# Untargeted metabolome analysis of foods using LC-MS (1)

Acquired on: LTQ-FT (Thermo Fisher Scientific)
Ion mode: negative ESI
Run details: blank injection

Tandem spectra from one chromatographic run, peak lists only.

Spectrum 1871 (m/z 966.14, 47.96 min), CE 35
(806.08 100)
(872.99 18)
(919.55 10)
(922.58 7)
(930.28 6)
(945.74 19)
(946.64 9)
(947.92 9)
(948.79 11)
(966.42 4)

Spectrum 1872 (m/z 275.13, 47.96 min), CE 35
(213.21 4)
(239.08 16)
(241.20 4)
(257.20 100)

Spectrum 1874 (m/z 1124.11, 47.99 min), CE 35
(1059.81 100)

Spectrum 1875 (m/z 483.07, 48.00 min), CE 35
(233.24 21)
(244.98 11)
(307.05 9)
(354.18 4)
(369.16 8)
(387.22 15)
(409.12 6)
(412.17 12)
(415.78 11)
(418.84 11)
(433.80 16)
(437.06 64)
(438.58 13)
(440.03 10)
(444.82 7)
(448.21 4)
(465.02 100)
(466.01 14)

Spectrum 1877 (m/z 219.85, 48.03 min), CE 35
(175.00 4)
(201.09 100)
(202.14 17)

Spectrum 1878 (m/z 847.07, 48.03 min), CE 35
(509.64 14)
(615.77 22)
(618.62 30)
(700.98 32)
(751.05 11)
(758.26 33)
(779.66 41)
(800.62 5)
(816.64 93)
(824.06 37)
(829.25 48)
(837.40 100)

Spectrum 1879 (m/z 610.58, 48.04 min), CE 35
(310.98 8)
(394.71 11)
(409.21 9)
(519.80 13)
(520.77 5)
(541.32 10)
(543.36 6)
(547.19 8)
(549.03 5)
(550.32 11)
(551.40 7)
(563.79 23)
(564.44 9)
(570.52 10)
(572.43 9)
(574.31 14)
(591.83 54)
(592.81 100)

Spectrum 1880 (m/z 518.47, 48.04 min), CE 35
(269.21 25)
(421.94 25)
(423.35 100)
(438.52 22)
(451.10 28)
(454.99 20)
(458.16 20)
(471.90 64)
(473.32 71)
(474.10 18)
(481.45 38)
(482.29 21)
(483.36 22)
(495.29 27)
(499.99 59)
(500.77 89)
(509.36 60)
(510.29 26)

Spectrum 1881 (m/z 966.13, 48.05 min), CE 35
(577.15 10)
(805.97 100)
(846.35 22)
(874.00 6)
(909.90 20)
(942.67 36)
(947.58 12)
(948.55 7)

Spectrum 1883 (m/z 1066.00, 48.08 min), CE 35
(694.48 4)
(906.02 100)
(1004.57 3)

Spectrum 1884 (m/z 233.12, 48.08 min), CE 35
(188.96 3)
(215.17 100)
(233.19 7)

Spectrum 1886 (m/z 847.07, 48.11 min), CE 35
(345.05 35)
(504.90 24)
(528.99 52)
(742.52 42)
(775.32 14)
(800.27 41)
(802.57 100)
(811.81 44)
(819.99 54)
(833.57 68)

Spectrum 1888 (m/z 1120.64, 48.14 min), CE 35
(1061.72 26)
(1076.51 39)
(1078.32 100)
(1102.90 57)

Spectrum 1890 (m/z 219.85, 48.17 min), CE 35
(175.02 5)
(201.06 100)
(202.02 20)

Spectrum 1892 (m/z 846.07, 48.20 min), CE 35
(501.74 16)
(526.53 11)
(739.95 15)
(743.64 100)
(745.75 23)
(778.43 10)
(799.04 19)
(815.68 22)
(822.79 24)
(827.43 24)
(828.10 5)
(828.73 31)
(830.52 8)

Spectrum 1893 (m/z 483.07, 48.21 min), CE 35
(146.97 13)
(292.83 17)
(335.27 12)
(362.87 7)
(375.02 18)
(377.27 30)
(387.04 13)
(409.70 11)
(415.21 9)
(420.25 28)
(437.10 74)
(438.98 31)
(440.05 8)
(458.05 7)
(460.45 100)
(464.99 90)
(465.85 54)
(474.37 7)

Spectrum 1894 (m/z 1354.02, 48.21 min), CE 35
(1268.74 15)
(1308.74 100)

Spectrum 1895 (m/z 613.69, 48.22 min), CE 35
(440.53 26)
(454.38 60)
(461.04 15)
(466.35 19)
(473.44 16)
(484.05 41)
(517.14 45)
(519.22 32)
(520.44 15)
(540.13 14)
(544.61 36)
(566.44 32)
(567.70 72)
(569.12 22)
(594.96 100)
(596.97 41)
(604.48 56)
(613.33 37)

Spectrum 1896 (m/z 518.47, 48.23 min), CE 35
(244.02 16)
(288.28 8)
(370.28 6)
(417.76 26)
(422.46 19)
(429.09 34)
(443.17 9)
(447.29 11)
(449.96 6)
(472.50 30)
(473.66 18)
(474.28 20)
(481.57 8)
(482.31 37)
(489.75 28)
(499.82 100)
(503.77 21)
(509.60 18)

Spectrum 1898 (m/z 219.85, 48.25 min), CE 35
(201.09 100)
(202.07 20)

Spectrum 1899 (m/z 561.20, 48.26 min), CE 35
(272.76 7)
(369.38 7)
(464.74 29)
(469.51 40)
(472.75 35)
(477.02 13)
(500.73 8)
(501.50 22)
(502.99 18)
(514.94 75)
(515.95 11)
(525.03 15)
(529.66 32)
(532.63 23)
(533.67 9)
(538.00 62)
(542.73 100)
(543.61 44)

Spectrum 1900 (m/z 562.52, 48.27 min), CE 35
(276.15 27)
(314.85 15)
(325.00 13)
(392.93 22)
(418.09 17)
(470.63 28)
(480.94 28)
(494.46 51)
(516.01 82)
(524.16 15)
(526.60 23)
(539.19 100)
(542.93 31)
(544.05 73)
(545.29 83)
(553.15 19)
(554.07 18)
(562.64 47)

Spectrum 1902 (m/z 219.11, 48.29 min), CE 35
(175.11 6)
(201.05 100)
(201.83 4)
(203.17 3)

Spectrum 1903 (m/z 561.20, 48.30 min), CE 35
(174.92 16)
(243.74 17)
(419.38 10)
(445.11 24)
(460.89 39)
(465.00 17)
(489.62 37)
(497.13 91)
(498.49 11)
(514.19 23)
(515.08 32)
(517.59 12)
(518.24 13)
(541.12 10)
(542.87 100)
(543.69 11)
(546.79 19)
(548.21 72)

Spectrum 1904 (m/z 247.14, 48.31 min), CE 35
(210.94 3)
(229.13 100)
(231.05 7)

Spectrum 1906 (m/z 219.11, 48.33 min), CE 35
(201.05 100)
(203.01 3)

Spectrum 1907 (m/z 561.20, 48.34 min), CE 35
(184.66 13)
(365.02 18)
(436.03 33)
(459.13 18)
(486.63 26)
(489.81 23)
(499.41 19)
(515.07 23)
(515.80 13)
(517.46 25)
(534.14 31)
(534.78 19)
(538.03 24)
(541.16 24)
(542.43 100)
(543.21 83)
(552.62 74)
(556.70 21)

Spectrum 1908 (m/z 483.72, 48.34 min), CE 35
(287.20 13)
(307.96 12)
(312.95 20)
(342.36 15)
(386.30 12)
(391.37 35)
(398.15 11)
(409.53 15)
(437.16 100)
(439.28 37)
(440.01 13)
(448.44 39)
(455.28 12)
(465.24 97)
(466.05 44)
(470.19 16)
(474.53 60)
(476.98 40)

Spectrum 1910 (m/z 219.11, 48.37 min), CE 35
(201.06 100)

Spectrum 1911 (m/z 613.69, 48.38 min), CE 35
(380.12 5)
(395.34 15)
(452.93 34)
(453.57 33)
(481.42 23)
(520.30 29)
(526.30 15)
(541.25 42)
(553.49 11)
(559.67 45)
(566.88 32)
(567.61 5)
(568.94 12)
(569.56 40)
(572.83 14)
(595.23 60)
(596.15 100)
(613.90 15)

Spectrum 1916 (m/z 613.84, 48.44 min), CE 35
(209.13 31)
(268.21 27)
(510.04 31)
(521.97 31)
(523.85 33)
(525.23 33)
(538.75 19)
(567.23 100)
(567.86 18)
(569.13 25)
(569.85 41)
(576.65 21)
(593.98 22)
(595.20 56)
(596.07 93)
(604.86 87)
(606.56 53)
(613.87 81)

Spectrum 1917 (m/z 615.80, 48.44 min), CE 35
(231.87 26)
(290.15 17)
(375.06 39)
(404.13 15)
(427.73 31)
(435.39 18)
(529.88 20)
(541.11 20)
(554.92 36)
(569.10 100)
(570.08 24)
(573.41 51)
(577.23 32)
(594.18 49)
(597.29 41)
(597.97 33)
(598.92 61)
(606.44 38)

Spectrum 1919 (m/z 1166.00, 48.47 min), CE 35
(693.91 20)
(906.06 11)
(936.30 10)
(955.77 9)
(1005.45 19)
(1006.18 100)
(1122.44 16)
(1129.46 5)

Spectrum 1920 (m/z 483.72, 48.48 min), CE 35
(200.83 25)
(256.89 28)
(291.13 18)
(321.06 19)
(380.24 25)
(391.37 28)
(398.36 32)
(407.14 36)
(408.01 30)
(425.01 39)
(437.01 100)
(438.04 90)
(447.39 32)
(452.42 33)
(460.53 33)
(464.87 36)
(465.99 37)
(474.51 93)

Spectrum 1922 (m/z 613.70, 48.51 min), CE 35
(178.08 10)
(337.07 16)
(357.15 16)
(464.60 12)
(487.51 19)
(498.27 24)
(517.88 17)
(523.37 10)
(539.25 13)
(559.99 11)
(566.49 15)
(567.29 12)
(570.26 14)
(577.33 100)
(594.76 38)
(595.96 13)
(604.95 19)
(605.93 19)

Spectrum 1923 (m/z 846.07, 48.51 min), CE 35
(286.10 94)
(444.81 27)
(669.40 43)
(777.18 12)
(789.22 17)
(795.82 25)
(798.00 13)
(806.77 100)
(827.23 23)
(828.48 16)

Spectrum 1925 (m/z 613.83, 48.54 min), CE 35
(338.85 31)
(413.08 34)
(517.89 27)
(530.17 28)
(539.08 44)
(550.22 19)
(550.98 39)
(561.21 82)
(566.98 49)
(567.83 100)
(570.19 44)
(578.03 59)
(579.80 82)
(591.75 55)
(595.28 69)
(595.95 75)
(603.05 31)
(605.83 27)

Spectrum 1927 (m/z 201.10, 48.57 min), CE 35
(74.79 4)
(156.99 15)
(182.98 21)
(185.15 100)

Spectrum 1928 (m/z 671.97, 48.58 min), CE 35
(263.89 30)
(397.91 19)
(455.90 46)
(479.06 16)
(512.08 37)
(523.82 11)
(604.94 11)
(608.37 23)
(618.87 50)
(625.78 31)
(639.91 13)
(645.21 26)
(648.52 97)
(651.14 76)
(654.26 63)
(662.62 100)

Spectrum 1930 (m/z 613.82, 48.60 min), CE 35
(355.83 33)
(393.95 21)
(406.18 29)
(443.69 15)
(467.62 21)
(468.74 31)
(482.12 35)
(485.00 52)
(525.93 89)
(526.84 40)
(530.36 33)
(544.30 63)
(551.11 19)
(567.28 71)
(568.07 77)
(568.88 100)
(581.50 30)
(595.97 72)

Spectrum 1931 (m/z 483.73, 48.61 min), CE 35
(256.35 37)
(271.00 12)
(339.30 75)
(397.16 35)
(399.00 27)
(407.29 16)
(408.27 46)
(415.05 18)
(437.31 53)
(438.09 100)
(446.40 56)
(448.46 13)
(452.20 40)
(453.68 26)
(456.13 16)
(465.04 49)
(465.78 63)
(475.55 48)

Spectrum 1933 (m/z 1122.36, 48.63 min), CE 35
(556.24 44)
(1069.25 100)
(1103.40 82)

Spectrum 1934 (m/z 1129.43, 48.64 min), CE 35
(721.28 34)
(1083.21 100)
(1095.71 37)

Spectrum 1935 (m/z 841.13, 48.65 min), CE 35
(680.95 8)
(700.94 22)
(743.41 32)
(779.25 89)
(794.78 26)
(796.44 100)
(797.49 20)
(822.19 77)
(823.10 15)
(824.02 20)

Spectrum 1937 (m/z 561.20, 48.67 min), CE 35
(196.94 6)
(200.15 10)
(256.75 7)
(265.27 17)
(303.43 9)
(317.12 8)
(319.10 15)
(378.76 9)
(465.29 16)
(484.40 15)
(490.16 16)
(514.81 93)
(517.04 13)
(533.80 12)
(542.84 100)
(544.09 10)
(545.94 13)
(551.74 11)

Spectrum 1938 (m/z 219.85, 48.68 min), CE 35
(201.05 100)
(202.04 17)

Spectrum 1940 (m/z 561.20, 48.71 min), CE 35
(256.21 11)
(276.91 15)
(369.20 18)
(409.22 15)
(486.03 14)
(492.81 30)
(495.55 29)
(512.60 28)
(514.91 100)
(515.54 28)
(516.85 22)
(524.95 19)
(534.05 17)
(541.79 19)
(542.98 37)
(543.98 16)
(545.04 12)
(551.95 41)

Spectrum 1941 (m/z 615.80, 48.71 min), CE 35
(446.33 20)
(491.14 39)
(500.13 25)
(520.73 18)
(525.42 30)
(541.29 28)
(547.22 100)
(553.58 56)
(569.14 34)
(570.39 48)
(571.48 60)
(578.17 18)
(579.01 24)
(585.11 18)
(587.46 81)
(594.45 70)
(597.16 48)
(597.98 31)

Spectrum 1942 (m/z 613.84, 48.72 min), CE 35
(466.97 9)
(468.12 10)
(478.83 12)
(481.59 43)
(511.54 100)
(533.47 8)
(557.15 10)
(558.01 23)
(560.18 28)
(567.90 29)
(568.75 9)
(570.27 35)
(577.76 30)
(578.36 13)
(581.91 11)
(595.05 40)
(596.16 84)
(614.05 58)

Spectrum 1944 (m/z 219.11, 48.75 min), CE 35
(201.07 100)

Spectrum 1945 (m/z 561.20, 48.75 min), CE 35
(273.27 19)
(415.01 17)
(464.54 31)
(465.33 19)
(472.79 21)
(489.89 24)
(497.55 14)
(499.31 19)
(503.42 22)
(515.10 100)
(516.78 33)
(525.10 40)
(529.64 59)
(537.92 39)
(539.52 16)
(542.05 33)
(542.86 69)
(544.30 72)

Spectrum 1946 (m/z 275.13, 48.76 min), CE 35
(213.13 4)
(230.97 7)
(239.19 27)
(257.21 100)

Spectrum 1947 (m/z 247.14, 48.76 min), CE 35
(202.89 4)
(229.19 100)

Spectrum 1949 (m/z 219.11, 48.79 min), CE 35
(201.04 100)

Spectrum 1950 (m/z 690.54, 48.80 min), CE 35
(280.95 11)
(448.32 22)
(600.22 24)
(604.84 14)
(612.07 21)
(616.71 14)
(619.44 38)
(637.91 14)
(643.84 100)
(646.86 12)
(654.12 22)
(655.13 15)
(659.04 20)
(668.08 62)
(672.02 11)
(673.00 43)
(682.30 12)
(690.77 28)

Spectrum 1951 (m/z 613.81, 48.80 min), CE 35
(291.21 16)
(368.01 16)
(517.69 22)
(523.97 17)
(542.40 14)
(543.52 13)
(545.97 19)
(549.02 24)
(554.43 25)
(566.98 65)
(568.06 100)
(570.08 39)
(581.26 84)
(591.08 18)
(595.34 77)
(595.95 59)
(596.57 27)
(604.53 56)

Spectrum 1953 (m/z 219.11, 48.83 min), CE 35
(201.06 100)

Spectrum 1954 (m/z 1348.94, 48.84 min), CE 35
(1276.94 100)
(1303.06 84)

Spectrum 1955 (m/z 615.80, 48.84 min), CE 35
(443.64 12)
(480.72 12)
(527.62 7)
(543.00 19)
(544.08 7)
(547.05 11)
(551.86 8)
(563.72 12)
(569.39 69)
(570.21 17)
(574.81 100)
(578.32 14)
(588.57 12)
(597.23 70)
(598.03 73)
(599.00 16)
(599.95 15)
(607.14 27)

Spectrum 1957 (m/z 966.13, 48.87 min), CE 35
(806.10 100)
(884.61 21)
(907.25 22)
(919.80 23)
(929.23 83)
(943.25 25)
(945.20 6)
(946.72 10)
(947.80 45)
(954.14 9)
(957.41 36)
(958.22 9)
(966.07 35)

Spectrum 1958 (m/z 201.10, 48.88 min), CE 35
(92.90 4)
(128.97 6)
(141.12 4)
(157.04 20)
(183.06 23)
(185.05 100)

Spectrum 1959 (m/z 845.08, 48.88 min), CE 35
(717.96 19)
(722.44 9)
(771.89 43)
(780.62 10)
(796.95 33)
(798.77 21)
(799.62 100)
(820.19 20)
(821.35 35)

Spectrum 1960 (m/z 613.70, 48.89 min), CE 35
(454.92 9)
(466.39 10)
(482.29 16)
(492.09 10)
(517.21 15)
(524.32 49)
(554.32 28)
(561.24 47)
(566.99 100)
(568.02 15)
(577.40 25)
(583.17 17)
(583.79 69)
(594.94 47)
(595.64 22)
(599.64 14)
(604.13 10)
(605.23 15)

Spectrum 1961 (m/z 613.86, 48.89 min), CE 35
(384.33 14)
(482.41 13)
(500.06 14)
(523.29 21)
(542.04 26)
(546.18 13)
(550.78 33)
(552.87 53)
(567.23 68)
(567.99 27)
(570.11 26)
(587.06 17)
(590.22 20)
(591.13 32)
(595.31 100)
(596.24 18)
(599.66 17)
(604.74 61)

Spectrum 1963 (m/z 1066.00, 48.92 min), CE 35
(553.17 12)
(804.14 11)
(806.30 3)
(906.00 100)
(943.74 21)
(964.19 14)
(986.60 6)
(1029.83 13)
(1032.98 10)

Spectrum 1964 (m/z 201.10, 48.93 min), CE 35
(74.91 7)
(128.93 5)
(156.96 14)
(183.07 19)
(185.11 100)

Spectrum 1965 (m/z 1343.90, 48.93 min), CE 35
(1343.06 100)

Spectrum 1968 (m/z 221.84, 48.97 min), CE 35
(177.10 6)
(203.14 100)
(204.03 24)
(205.11 8)
(221.96 5)

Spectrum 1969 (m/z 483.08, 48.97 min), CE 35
(275.43 12)
(279.22 16)
(386.91 26)
(403.54 16)
(411.08 57)
(415.03 35)
(425.42 12)
(426.08 9)
(437.01 100)
(438.55 20)
(440.14 24)
(447.13 22)
(452.65 10)
(460.51 16)
(463.25 10)
(464.91 98)
(473.77 33)
(474.93 40)

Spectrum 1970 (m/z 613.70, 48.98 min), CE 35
(226.72 31)
(385.23 13)
(521.15 12)
(524.95 9)
(526.92 24)
(531.92 7)
(545.03 12)
(548.69 27)
(565.45 12)
(567.27 33)
(568.83 36)
(578.24 18)
(585.23 8)
(591.55 15)
(595.13 100)
(595.77 11)
(603.75 28)
(604.47 84)

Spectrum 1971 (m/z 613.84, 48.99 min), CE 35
(295.19 31)
(328.24 24)
(423.32 15)
(467.54 52)
(508.06 14)
(528.09 14)
(546.10 29)
(549.83 64)
(551.46 18)
(559.24 20)
(564.75 19)
(567.00 44)
(568.00 38)
(569.10 36)
(570.57 21)
(578.51 45)
(584.68 17)
(595.50 100)

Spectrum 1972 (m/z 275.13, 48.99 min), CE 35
(228.89 3)
(231.13 6)
(239.22 34)
(241.15 4)
(257.21 100)

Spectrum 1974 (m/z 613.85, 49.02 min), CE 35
(322.17 28)
(404.05 23)
(467.98 27)
(498.97 57)
(516.18 24)
(518.37 72)
(521.85 29)
(527.16 100)
(528.76 29)
(540.94 30)
(567.24 72)
(568.02 39)
(569.98 51)
(571.96 94)
(574.62 19)
(595.17 18)
(595.87 39)
(604.38 32)

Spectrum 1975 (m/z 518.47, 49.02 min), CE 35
(317.23 16)
(346.35 9)
(377.04 17)
(402.18 33)
(403.72 11)
(423.07 20)
(433.06 9)
(442.12 11)
(449.77 14)
(457.02 10)
(464.86 42)
(471.97 72)
(474.20 39)
(474.97 19)
(481.91 100)
(482.91 26)
(499.72 17)
(500.94 63)
